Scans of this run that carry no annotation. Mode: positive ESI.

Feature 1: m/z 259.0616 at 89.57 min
177.0903 19
185.0694 13
199.0723 52
201.0701 18
213.1625 18
215.1666 15
216.9686 23
240.1127 21
241.1357 100
242.0774 52

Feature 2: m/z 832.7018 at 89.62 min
184.0217 100
185.1190 9
355.0651 7
576.8175 6
745.5361 12
772.0782 7
773.6863 11
774.6553 9
814.6875 18
815.3989 13

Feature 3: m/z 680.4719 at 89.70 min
311.3702 10
595.2618 23
606.3768 16
620.2897 42
622.1567 25
623.5959 11
624.5768 36
662.4791 100
663.5585 77
671.7658 19

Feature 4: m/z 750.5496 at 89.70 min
184.0705 100
185.0741 21
186.0741 8
316.8987 4
361.2689 4
387.2854 6
398.9881 17
399.9902 15
400.9913 45
628.8317 3

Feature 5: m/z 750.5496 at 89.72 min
184.0372 35
364.2501 67
390.2876 55
689.9697 47
692.0065 93
693.1248 74
707.6051 45
731.7706 31
732.6538 100
733.6205 43

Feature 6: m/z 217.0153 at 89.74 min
111.0426 5
114.0899 6
155.0679 18
157.0948 5
157.9324 12
158.9451 15
173.0782 12
175.9826 3
177.0061 2
217.0148 100

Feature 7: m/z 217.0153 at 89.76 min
147.1617 5
155.0472 24
157.0415 100
157.9892 13
161.0377 8
170.1735 6
173.0658 38
175.8459 11
199.0593 42
200.1120 6

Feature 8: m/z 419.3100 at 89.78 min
109.0995 6
135.0784 29
149.0210 100
207.9618 7
275.9681 11
318.9639 13
340.3148 5
359.0451 6
360.8338 78
361.1720 9

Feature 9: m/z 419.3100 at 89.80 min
85.0996 8
127.0852 39
149.0296 10
275.0462 100
293.1194 28
359.0848 11
361.1920 7
376.2255 3
401.2417 24
402.2538 11

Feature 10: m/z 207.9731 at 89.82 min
96.0781 24
151.0927 11
151.9306 16
164.1976 16
166.2007 13
178.1885 10
179.1373 11
189.1662 27
190.2073 57
191.1460 100

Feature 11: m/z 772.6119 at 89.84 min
183.9825 100
575.6736 11
712.5947 14
713.5151 11
726.7733 8
736.6042 9
740.3956 9
742.4205 12
754.1978 17
755.4712 36

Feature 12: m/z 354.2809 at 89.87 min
103.0697 100
175.0419 72
222.2502 3
294.1168 12
295.2560 4
296.2124 4
308.2655 5
318.2562 3
336.2736 23
337.3187 46

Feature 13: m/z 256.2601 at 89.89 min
195.1442 6
196.0911 26
198.1816 11
211.2661 7
212.8878 11
214.1034 18
220.2690 12
228.1359 6
238.2253 100
239.1593 68

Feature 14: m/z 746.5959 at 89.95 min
184.0026 100
547.3405 22
605.5441 31
661.0907 5
686.6052 11
688.4564 8
703.5205 7
711.0604 3
728.3859 18
729.4675 21

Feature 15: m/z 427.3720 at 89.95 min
101.0583 45
111.0425 100
129.0527 64
185.1141 10
207.9665 4
269.2059 6
295.1465 7
300.9499 6
312.9183 6
353.1891 5

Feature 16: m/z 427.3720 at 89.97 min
111.0890 3
128.9792 9
184.9645 4
269.1007 100
287.1528 22
315.2048 8
367.1870 10
369.1049 4
409.2155 14
410.2280 8

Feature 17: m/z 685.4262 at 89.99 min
342.1426 12
355.1127 14
356.0511 14
429.0478 44
430.1707 100
625.1735 33
626.6122 16
649.5449 14
667.5060 40
668.3890 24

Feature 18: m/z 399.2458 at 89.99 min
101.0947 13
111.0424 17
129.0528 12
143.0083 18
199.0698 100
213.0514 8
299.1573 25
312.8808 9
314.8966 48
315.8979 30

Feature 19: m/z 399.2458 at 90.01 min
199.0928 18
255.1442 11
299.1177 100
341.1332 3
381.2243 12
382.1935 2

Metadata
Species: Homo sapiens
Instrument: LTQ Orbitrap Velos
Preparation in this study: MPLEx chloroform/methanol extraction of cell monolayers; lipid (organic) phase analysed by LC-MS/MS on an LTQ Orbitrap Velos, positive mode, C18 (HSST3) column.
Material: cultured lung cells, lipid extract
Method: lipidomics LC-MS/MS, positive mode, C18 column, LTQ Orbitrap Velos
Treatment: pandemic H1N1 influenza virus (Cal04)
Extract: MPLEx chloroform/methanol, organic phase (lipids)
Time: 12 h
Strain: Calu-3
Data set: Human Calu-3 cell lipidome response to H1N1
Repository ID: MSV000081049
